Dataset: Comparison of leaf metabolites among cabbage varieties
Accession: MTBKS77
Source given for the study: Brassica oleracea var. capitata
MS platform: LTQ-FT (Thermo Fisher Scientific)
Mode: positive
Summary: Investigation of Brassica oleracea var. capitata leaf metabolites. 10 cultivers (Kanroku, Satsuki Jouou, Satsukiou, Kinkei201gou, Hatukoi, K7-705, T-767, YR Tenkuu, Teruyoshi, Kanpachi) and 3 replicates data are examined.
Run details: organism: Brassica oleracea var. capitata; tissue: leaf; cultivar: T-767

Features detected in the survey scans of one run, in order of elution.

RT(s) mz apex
973 811.877 6.8e3
975 541.280 1.6e4
975 810.452 8.6e3
975 1104.702 7.2e3
977 469.353 4.0e4
977 342.176 3.6e4
977 298.096 1.9e4
977 381.035 1.9e4
977 470.340 4.6e3
978 377.033 1.3e4
978 551.852 1.2e4
978 172.133 9.8e3
980 810.373 4.0e4
980 1147.755 2.1e4
980 811.401 2.1e4
980 1125.683 8.1e3
980 252.217 6.3e3
984 195.087 1.3e4
984 379.043 6.3e3
984 1118.796 4.9e3
987 448.188 1.5e4
987 163.123 1.2e4
989 356.104 2.8e4
989 381.035 2.5e4
989 448.181 1.8e4
989 381.026 7.2e3
989 223.610 5.7e3
990 249.206 2.2e4
990 372.128 2.0e4
992 143.118 9.6e3
994 638.280 1.9e4
994 425.065 1.5e4
994 380.036 1.4e4
996 372.128 3.5e4
996 987.460 2.5e4
996 963.376 2.2e4
996 378.017 6.4e3
1000 381.035 2.3e4
1000 249.206 1.2e4
1002 308.000 1.6e4
1002 579.268 6.9e3
1002 376.023 4.7e3
1006 469.353 3.6e4
1006 382.029 1.6e4
1006 198.185 1.4e4
1006 641.270 1.2e4
1006 391.284 1.1e4
1006 142.097 8.9e3
1006 810.452 5.6e3
1008 1146.753 2.2e4
1008 294.263 1.3e4
1008 1495.739 1.3e4
1010 1120.727 3.7e4
1010 1119.647 1.1e4
1010 172.133 7.0e3
1012 195.087 1.6e4
1012 611.276 6.7e3
1012 267.236 5.6e3
1016 378.039 3.5e4
1016 818.913 1.5e4
1016 294.264 1.3e4
1016 324.207 1.1e4
1016 327.107 1.1e4
1018 1139.648 1.1e4
1020 300.201 4.0e4
1020 223.608 9.8e3
1020 391.284 9.4e3
1021 610.211 1.2e4
1023 380.041 7.9e3
1025 246.125 3.2e4
1025 1495.743 1.8e4
1025 223.611 1.3e4
1028 1021.261 3.3e4
1028 573.200 2.7e4
1028 670.155 2.7e4
1028 309.997 1.5e4
1028 198.185 1.3e4
1028 483.135 8.3e3
1031 1034.445 2.7e4
1033 1265.232 3.2e4
1033 931.161 3.0e4
1033 369.119 2.9e4
1033 931.127 2.6e4
1033 914.104 2.4e4
1033 834.181 2.3e4
1033 948.209 2.2e4
1033 1074.365 2.1e4
1033 834.155 1.9e4
1033 223.612 1.6e4
1035 249.206 2.8e4
1035 498.169 2.2e4
1035 1101.621 1.9e4
1035 1282.258 1.9e4
1035 449.054 1.8e4
1035 143.118 1.0e4
1035 223.614 8.8e3
1037 555.052 3.5e4
1037 957.108 1.4e4
1039 195.087 1.6e4
1042 224.185 1.9e4
